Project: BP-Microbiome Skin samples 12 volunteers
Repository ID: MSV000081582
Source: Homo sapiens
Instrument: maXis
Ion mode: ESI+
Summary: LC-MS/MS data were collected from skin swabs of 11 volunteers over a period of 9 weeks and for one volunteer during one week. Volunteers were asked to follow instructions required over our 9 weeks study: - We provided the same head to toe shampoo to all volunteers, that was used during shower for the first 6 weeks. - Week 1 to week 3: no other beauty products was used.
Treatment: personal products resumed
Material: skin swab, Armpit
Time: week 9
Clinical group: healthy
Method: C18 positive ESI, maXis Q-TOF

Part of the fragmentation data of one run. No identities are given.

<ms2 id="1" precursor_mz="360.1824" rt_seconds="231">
<mz_values>105.032 132.111 136.955 152.988 153.091 161.041 163.074 174.899 195.102 227.138 240.102 254.940 296.190 303.179 303.969 307.192 327.173 337.925</mz_values>
<intensity_values>417 388 539 273 338 251 999 345 402 410 331 424 367 309 273 359 295 266</intensity_values>
</ms2>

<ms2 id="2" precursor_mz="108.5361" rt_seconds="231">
<mz_values>87.006 95.009 98.511</mz_values>
<intensity_values>248 240 999</intensity_values>
</ms2>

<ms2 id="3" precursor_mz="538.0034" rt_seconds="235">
<mz_values>90.062 124.077 133.082 172.131 200.127 243.145 251.126 253.042 309.987 352.222 360.871 395.476 434.872 498.501 518.315 526.325 532.337 538.005</mz_values>
<intensity_values>359 999 323 353 401 389 305 389 395 335 365 431 395 299 299 359 347 365</intensity_values>
</ms2>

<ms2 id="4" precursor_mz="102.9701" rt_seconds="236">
<mz_values>84.958 88.020 91.023</mz_values>
<intensity_values>679 999 839</intensity_values>
</ms2>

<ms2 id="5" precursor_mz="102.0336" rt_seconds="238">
<mz_values>79.017 88.025 97.029 100.034</mz_values>
<intensity_values>535 437 999 642</intensity_values>
</ms2>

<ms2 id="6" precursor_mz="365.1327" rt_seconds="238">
<mz_values>122.020 187.092 201.155 212.130 228.161 249.293 258.965 259.762 282.884 290.139 321.866 325.156 326.882 328.102 328.242 345.133 347.315 348.324</mz_values>
<intensity_values>566 333 289 688 777 677 289 566 488 477 444 533 433 621 289 999 433 444</intensity_values>
</ms2>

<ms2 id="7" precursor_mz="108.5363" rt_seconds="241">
<mz_values>89.507 97.514 97.617 97.981 98.448 98.511 98.871 99.324 102.718</mz_values>
<intensity_values>238 350 81 91 96 999 56 127 30</intensity_values>
</ms2>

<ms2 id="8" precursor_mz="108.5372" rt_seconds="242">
<mz_values>87.006 88.021 92.264 95.618 96.008 96.208 96.290 96.390 97.511 97.584 98.514 99.526 104.320</mz_values>
<intensity_values>273 333 33 109 371 164 60 98 491 44 999 240 33</intensity_values>
</ms2>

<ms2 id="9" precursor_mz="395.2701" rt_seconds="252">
<mz_values>84.986 118.086 119.091 211.129 261.190 265.137 272.890 275.203 278.190 351.183 354.180 359.234 360.105 362.054 368.188 377.269 393.218 393.289</mz_values>
<intensity_values>208 999 121 166 287 25 233 154 233 150 83 166 154 125 212 246 158 42</intensity_values>
</ms2>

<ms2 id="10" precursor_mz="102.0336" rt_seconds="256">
<mz_values>79.017 83.060 84.960 88.023 92.047 97.027 100.032</mz_values>
<intensity_values>321 191 269 452 74 999 217</intensity_values>
</ms2>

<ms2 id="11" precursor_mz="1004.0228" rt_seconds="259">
<mz_values>132.990 206.105 240.062 482.991 588.044 594.153 621.142 709.380 731.195 746.058 820.164 825.175 878.323 941.334 943.993 944.997 1000.356 1001.305</mz_values>
<intensity_values>439 439 344 336 353 405 439 336 465 388 491 362 362 517 999 439 370 362</intensity_values>
</ms2>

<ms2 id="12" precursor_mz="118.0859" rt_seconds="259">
<mz_values>101.780 118.086</mz_values>
<intensity_values>183 999</intensity_values>
</ms2>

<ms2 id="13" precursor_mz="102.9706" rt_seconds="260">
<mz_values>79.100 88.022 97.013 97.029 97.074</mz_values>
<intensity_values>346 480 340 999 67</intensity_values>
</ms2>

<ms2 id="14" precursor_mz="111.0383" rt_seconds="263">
<mz_values>79.017 90.004 96.009 97.031</mz_values>
<intensity_values>999 849 812 912</intensity_values>
</ms2>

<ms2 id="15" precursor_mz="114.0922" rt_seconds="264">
<mz_values>94.043 114.093</mz_values>
<intensity_values>375 999</intensity_values>
</ms2>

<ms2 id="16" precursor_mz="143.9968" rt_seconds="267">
<mz_values>85.079 90.017 100.032 111.044 120.023 120.039 125.096 143.997</mz_values>
<intensity_values>447 561 799 999 390 590 447 514</intensity_values>
</ms2>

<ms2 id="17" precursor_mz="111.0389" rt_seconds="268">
<mz_values>79.017 87.001 88.021 96.010 97.027 98.026 99.016 100.032</mz_values>
<intensity_values>663 414 999 679 593 375 991 406</intensity_values>
</ms2>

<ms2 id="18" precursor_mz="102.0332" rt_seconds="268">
<mz_values>88.022 97.028</mz_values>
<intensity_values>743 999</intensity_values>
</ms2>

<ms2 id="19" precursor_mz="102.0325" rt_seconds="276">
<mz_values>79.015 84.960 88.021 97.028 102.035</mz_values>
<intensity_values>409 383 999 921 428</intensity_values>
</ms2>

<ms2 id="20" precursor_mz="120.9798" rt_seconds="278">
<mz_values>84.961 88.024 91.936 97.991 111.042 120.984</mz_values>
<intensity_values>999 971 113 774 535 577</intensity_values>
</ms2>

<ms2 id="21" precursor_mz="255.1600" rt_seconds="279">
<mz_values>81.018 114.909 121.065 123.127 133.086 167.142 171.136 188.062 195.138 196.081 196.145 196.209 197.065 233.959 237.123 237.160 239.154 240.154</mz_values>
<intensity_values>419 54 544 651 348 375 366 401 999 116 517 71 375 294 580 588 294 562</intensity_values>
</ms2>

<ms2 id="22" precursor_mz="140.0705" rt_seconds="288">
<mz_values>82.027 84.958 102.970 140.069</mz_values>
<intensity_values>293 999 809 896</intensity_values>
</ms2>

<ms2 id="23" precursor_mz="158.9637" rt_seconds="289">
<mz_values>90.978 97.968 106.037 114.092 124.120 130.131 141.094 143.085</mz_values>
<intensity_values>759 734 557 797 76 76 455 999</intensity_values>
</ms2>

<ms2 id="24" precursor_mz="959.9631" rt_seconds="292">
<mz_values>165.051 268.954 307.267 321.132 449.183 552.077 566.722 599.690 617.773 690.945 753.734 828.085 836.510 847.863 852.738 919.144 920.802 959.959</mz_values>
<intensity_values>247 247 237 342 205 252 379 289 231 231 263 247 221 389 294 237 242 999</intensity_values>
</ms2>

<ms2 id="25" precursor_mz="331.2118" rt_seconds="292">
<mz_values>135.003 149.059 171.102 172.100 189.110 209.112 226.988 266.923 289.222 313.206 331.209</mz_values>
<intensity_values>450 999 491 325 291 383 358 191 191 333 416</intensity_values>
</ms2>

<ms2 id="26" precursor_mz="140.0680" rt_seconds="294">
<mz_values>83.065 84.958 84.973 85.033 102.972 108.937 140.071</mz_values>
<intensity_values>460 999 477 115 495 203 831</intensity_values>
</ms2>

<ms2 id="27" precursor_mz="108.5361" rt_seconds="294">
<mz_values>87.006 89.505 96.010 96.150 96.411 97.515 97.604 97.678 98.510 99.530 100.526</mz_values>
<intensity_values>634 737 975 119 151 484 87 182 999 373 436</intensity_values>
</ms2>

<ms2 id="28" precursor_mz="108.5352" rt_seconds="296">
<mz_values>76.083 89.507 96.888 98.513</mz_values>
<intensity_values>42 478 70 999</intensity_values>
</ms2>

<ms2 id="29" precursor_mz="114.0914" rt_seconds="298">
<mz_values>90.019 94.045 111.888 114.093</mz_values>
<intensity_values>169 166 150 999</intensity_values>
</ms2>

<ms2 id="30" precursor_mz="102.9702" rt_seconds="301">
<mz_values>79.017 84.960 97.027</mz_values>
<intensity_values>937 905 999</intensity_values>
</ms2>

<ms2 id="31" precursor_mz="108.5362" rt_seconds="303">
<mz_values>95.595 98.511 106.000</mz_values>
<intensity_values>39 999 39</intensity_values>
</ms2>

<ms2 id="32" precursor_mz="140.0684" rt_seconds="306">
<mz_values>75.097 102.970 120.979 140.070</mz_values>
<intensity_values>329 431 329 999</intensity_values>
</ms2>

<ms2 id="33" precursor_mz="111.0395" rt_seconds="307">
<mz_values>88.022 96.008 97.028 105.012 109.043</mz_values>
<intensity_values>427 340 999 275 351</intensity_values>
</ms2>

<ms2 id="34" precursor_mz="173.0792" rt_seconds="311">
<mz_values>114.091 137.060 149.935 163.002 171.076 173.081</mz_values>
<intensity_values>533 390 398 440 491 999</intensity_values>
</ms2>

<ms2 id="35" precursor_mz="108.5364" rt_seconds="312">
<mz_values>87.006 90.946 96.006 97.514 98.513</mz_values>
<intensity_values>479 372 438 528 999</intensity_values>
</ms2>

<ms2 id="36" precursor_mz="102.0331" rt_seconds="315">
<mz_values>79.020 88.023 94.978 97.027</mz_values>
<intensity_values>414 350 478 999</intensity_values>
</ms2>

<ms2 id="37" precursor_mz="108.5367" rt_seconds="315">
<mz_values>87.002 89.964 96.008 98.512 99.150 99.560</mz_values>
<intensity_values>444 538 188 999 188 137</intensity_values>
</ms2>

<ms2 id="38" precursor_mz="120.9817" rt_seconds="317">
<mz_values>79.017 84.959 85.011 88.023 97.027 101.069 104.077 111.040 117.005 120.984</mz_values>
<intensity_values>878 999 104 513 513 313 217 730 52 348</intensity_values>
</ms2>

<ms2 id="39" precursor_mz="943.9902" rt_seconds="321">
<mz_values>247.142 268.843 393.308 394.315 412.779 423.363 437.197 482.838 580.567 655.182 681.768 731.136 733.557 770.841 881.454 882.429 890.478 943.986</mz_values>
<intensity_values>141 149 367 141 138 117 125 119 117 160 103 114 138 155 103 103 100 999</intensity_values>
</ms2>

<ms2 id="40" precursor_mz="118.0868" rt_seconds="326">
<mz_values>105.522 118.087</mz_values>
<intensity_values>133 999</intensity_values>
</ms2>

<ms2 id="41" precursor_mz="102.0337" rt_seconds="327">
<mz_values>78.897 79.017 88.022 97.029</mz_values>
<intensity_values>248 367 999 313</intensity_values>
</ms2>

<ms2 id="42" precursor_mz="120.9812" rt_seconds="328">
<mz_values>84.959 88.027 97.025 98.028 102.974</mz_values>
<intensity_values>555 826 703 715 999</intensity_values>
</ms2>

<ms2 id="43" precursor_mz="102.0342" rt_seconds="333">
<mz_values>79.023 88.023 89.099 97.027</mz_values>
<intensity_values>503 821 104 999</intensity_values>
</ms2>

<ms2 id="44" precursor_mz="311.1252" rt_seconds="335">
<mz_values>142.939 168.071 193.131 209.115 233.076 263.247 277.275 279.291 311.130</mz_values>
<intensity_values>701 403 395 447 194 201 306 253 999</intensity_values>
</ms2>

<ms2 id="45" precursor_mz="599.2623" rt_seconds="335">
<mz_values>120.006 120.953 205.090 220.929 227.132 284.193 311.125 313.128 314.040 316.193 336.137 338.108 355.214 408.485 417.092 422.783 521.171 599.270</mz_values>
<intensity_values>187 199 102 142 248 110 999 171 211 288 215 110 276 122 183 118 211 296</intensity_values>
</ms2>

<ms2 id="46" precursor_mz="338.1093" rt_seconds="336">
<mz_values>133.107 154.932 195.136 201.163 219.088 278.893 281.168 301.182 312.246 315.108 317.176 319.279 333.656 333.819 336.325 338.110</mz_values>
<intensity_values>180 114 126 82 120 221 107 114 193 114 123 136 89 98 187 999</intensity_values>
</ms2>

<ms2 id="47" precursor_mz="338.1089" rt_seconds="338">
<mz_values>173.917 311.172 317.168 321.303 336.296 338.112</mz_values>
<intensity_values>58 446 504 330 669 999</intensity_values>
</ms2>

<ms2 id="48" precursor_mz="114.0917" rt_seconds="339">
<mz_values>90.728 114.092</mz_values>
<intensity_values>24 999</intensity_values>
</ms2>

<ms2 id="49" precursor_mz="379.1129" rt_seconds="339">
<mz_values>111.053 131.981 144.948 145.123 147.072 150.064 230.944 311.136 311.193 313.120 321.239 323.112 329.143 341.141 357.134 359.155 359.181 362.917</mz_values>
<intensity_values>421 438 473 210 430 350 430 999 736 377 552 219 412 254 245 368 280 307</intensity_values>
</ms2>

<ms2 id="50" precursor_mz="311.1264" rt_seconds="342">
<mz_values>115.035 117.095 164.001 167.111 205.124 220.905 231.972 266.959 292.942 309.208 311.128</mz_values>
<intensity_values>311 398 319 232 333 413 586 340 275 420 999</intensity_values>
</ms2>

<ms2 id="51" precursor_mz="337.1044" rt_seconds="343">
<mz_values>96.064 125.032 147.045 151.093 279.149 297.938 319.288 321.143 321.275</mz_values>
<intensity_values>999 729 796 756 648 810 716 689 581</intensity_values>
</ms2>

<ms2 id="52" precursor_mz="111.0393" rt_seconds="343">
<mz_values>77.999 88.021 96.006 97.025 97.041 98.007 99.015 99.082 102.037 107.018</mz_values>
<intensity_values>290 314 159 304 323 314 999 121 275 130</intensity_values>
</ms2>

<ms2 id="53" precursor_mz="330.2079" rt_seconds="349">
<mz_values>113.075 149.059 159.064 165.036 203.031 212.909 262.924 263.082 265.085 271.139 288.869 290.877 295.281 302.979 311.186 313.209 313.295 314.244</mz_values>
<intensity_values>277 999 427 214 254 248 248 300 231 254 254 410 335 271 231 404 341 294</intensity_values>
</ms2>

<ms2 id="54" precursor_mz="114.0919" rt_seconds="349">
<mz_values>91.025 114.091</mz_values>
<intensity_values>296 999</intensity_values>
</ms2>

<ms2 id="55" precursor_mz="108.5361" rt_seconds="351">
<mz_values>87.003 98.015 98.515</mz_values>
<intensity_values>209 186 999</intensity_values>
</ms2>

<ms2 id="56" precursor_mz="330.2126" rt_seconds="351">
<mz_values>80.945 105.034 133.100 149.060 203.068 225.043 247.086 272.940 276.194 293.177</mz_values>
<intensity_values>256 462 355 999 503 570 248 330 380 520</intensity_values>
</ms2>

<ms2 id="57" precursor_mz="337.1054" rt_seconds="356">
<mz_values>140.069 226.225 253.229 271.867 278.123 317.201 329.194 337.108</mz_values>
<intensity_values>238 343 418 226 314 337 186 999</intensity_values>
</ms2>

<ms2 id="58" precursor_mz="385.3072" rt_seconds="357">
<mz_values>99.078 107.955 112.079 129.105 161.129 175.108 176.116 228.233 243.163 261.173 287.190 292.191 303.221 324.224 367.151 367.290 368.155 385.305</mz_values>
<intensity_values>228 317 297 336 311 999 218 218 311 282 223 307 257 272 490 623 262 440</intensity_values>
</ms2>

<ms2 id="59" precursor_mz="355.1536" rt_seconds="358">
<mz_values>105.071 142.939 159.011 213.145 214.144 217.233 220.934 276.736 299.130 309.215 321.236 331.189 331.296 337.228 339.209 353.253 355.153</mz_values>
<intensity_values>205 162 248 141 141 26 115 209 184 73 230 282 171 171 166 196 999</intensity_values>
</ms2>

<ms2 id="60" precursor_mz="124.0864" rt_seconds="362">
<mz_values>89.936 90.902 107.071</mz_values>
<intensity_values>896 362 999</intensity_values>
</ms2>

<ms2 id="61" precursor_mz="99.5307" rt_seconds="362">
<mz_values>78.157 88.021 90.523 93.183 93.600 97.029 99.530</mz_values>
<intensity_values>37 119 356 62 87 968 999</intensity_values>
</ms2>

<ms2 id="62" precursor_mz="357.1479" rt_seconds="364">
<mz_values>154.107 187.131 257.901 263.973 315.726 317.679 329.194 341.079 354.405 355.337 357.148</mz_values>
<intensity_values>554 260 267 157 595 130 233 445 390 329 999</intensity_values>
</ms2>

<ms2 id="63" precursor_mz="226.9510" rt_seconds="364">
<mz_values>90.976 158.965 161.907 193.153 209.130</mz_values>
<intensity_values>400 999 44 326 244</intensity_values>
</ms2>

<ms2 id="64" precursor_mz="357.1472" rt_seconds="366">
<mz_values>90.976 107.070 142.942 150.971 163.078 173.077 187.025 189.050 270.214 288.925 305.111 327.832 331.210 333.301 339.162 341.017 355.150 355.285</mz_values>
<intensity_values>892 983 815 907 615 999 968 584 783 845 830 922 553 538 830 169 676 968</intensity_values>
</ms2>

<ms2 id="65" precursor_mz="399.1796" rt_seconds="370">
<mz_values>175.101 176.871 275.191 296.292 305.205 319.233 335.172 337.290 358.873 359.223 366.417 370.205 380.205 382.317 394.955 397.293 397.325 399.180</mz_values>
<intensity_values>81 83 113 122 64 74 74 78 88 83 86 91 61 91 51 59 73 999</intensity_values>
</ms2>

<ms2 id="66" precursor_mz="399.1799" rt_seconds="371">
<mz_values>142.940 175.107 178.118 179.834 241.178 274.172 297.307 316.840 319.224 337.096 337.158 348.847 357.150 380.309 397.287 399.179</mz_values>
<intensity_values>63 151 31 69 42 9 66 59 75 45 63 63 9 78 59 999</intensity_values>
</ms2>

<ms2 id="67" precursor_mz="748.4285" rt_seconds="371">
<mz_values>107.067 261.170 276.257 295.219 297.244 298.237 356.215 357.223 377.198 399.177 429.187 455.346 461.151 538.351 649.445 651.417 652.467 668.406</mz_values>
<intensity_values>193 208 197 244 999 228 232 228 755 271 268 201 279 248 268 216 220 256</intensity_values>
</ms2>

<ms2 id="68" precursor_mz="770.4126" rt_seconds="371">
<mz_values>249.187 259.166 297.239 353.205 377.201 380.205 395.211 399.181 399.257 400.181 411.171 412.262 417.286 433.163 435.152 611.125 673.421 674.421</mz_values>
<intensity_values>89 93 143 79 84 86 79 999 96 491 84 105 96 119 94 105 159 159</intensity_values>
</ms2>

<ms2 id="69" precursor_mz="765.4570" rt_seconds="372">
<mz_values>275.258 287.195 292.286 293.296 297.241 298.243 312.253 331.215 355.205 377.200 393.157 399.180 411.168 612.118 651.437 667.414 667.484 668.421</mz_values>
<intensity_values>87 90 107 82 999 435 92 157 113 312 115 297 167 108 87 166 105 126</intensity_values>
</ms2>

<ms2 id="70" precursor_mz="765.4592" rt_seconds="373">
<mz_values>209.155 283.162 286.123 297.146 297.243 298.243 301.079 313.198 341.310 377.194 378.200 409.180 429.191 481.869 602.419 639.141 667.404 668.414</mz_values>
<intensity_values>263 214 211 169 999 446 176 169 166 384 197 166 200 162 211 187 225 218</intensity_values>
</ms2>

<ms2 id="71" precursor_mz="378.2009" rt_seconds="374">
<mz_values>125.107 172.964 241.901 260.968 297.240 298.241 335.175 359.992 362.323 363.307 376.354</mz_values>
<intensity_values>241 256 251 204 999 218 227 142 137 213 246</intensity_values>
</ms2>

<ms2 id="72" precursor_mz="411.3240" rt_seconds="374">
<mz_values>77.927 89.063 112.076 145.104 175.104 176.108 221.121 237.221 305.204 331.222 349.129 351.283 356.973 369.953 371.108 371.166 393.308 411.322</mz_values>
<intensity_values>447 221 245 257 374 313 251 215 325 319 233 202 270 392 270 392 282 999</intensity_values>
</ms2>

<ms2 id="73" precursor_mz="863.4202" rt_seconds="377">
<mz_values>214.179 341.267 357.244 417.230 433.154 442.923 443.204 443.256 444.206 445.201 446.209 462.300 466.245 501.190 548.193 757.286 861.404 863.424</mz_values>
<intensity_values>88 173 93 105 78 118 999 211 351 86 78 93 95 81 90 80 109 237</intensity_values>
</ms2>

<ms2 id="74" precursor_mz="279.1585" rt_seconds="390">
<mz_values>80.947 84.079 91.050 107.077 133.107 135.080 149.024 150.024 151.025 165.136 167.026 173.103 178.047 205.086 205.118 206.088 218.113 223.094</mz_values>
<intensity_values>101 126 101 183 103 112 999 270 112 85 135 101 124 135 190 89 105 140</intensity_values>
</ms2>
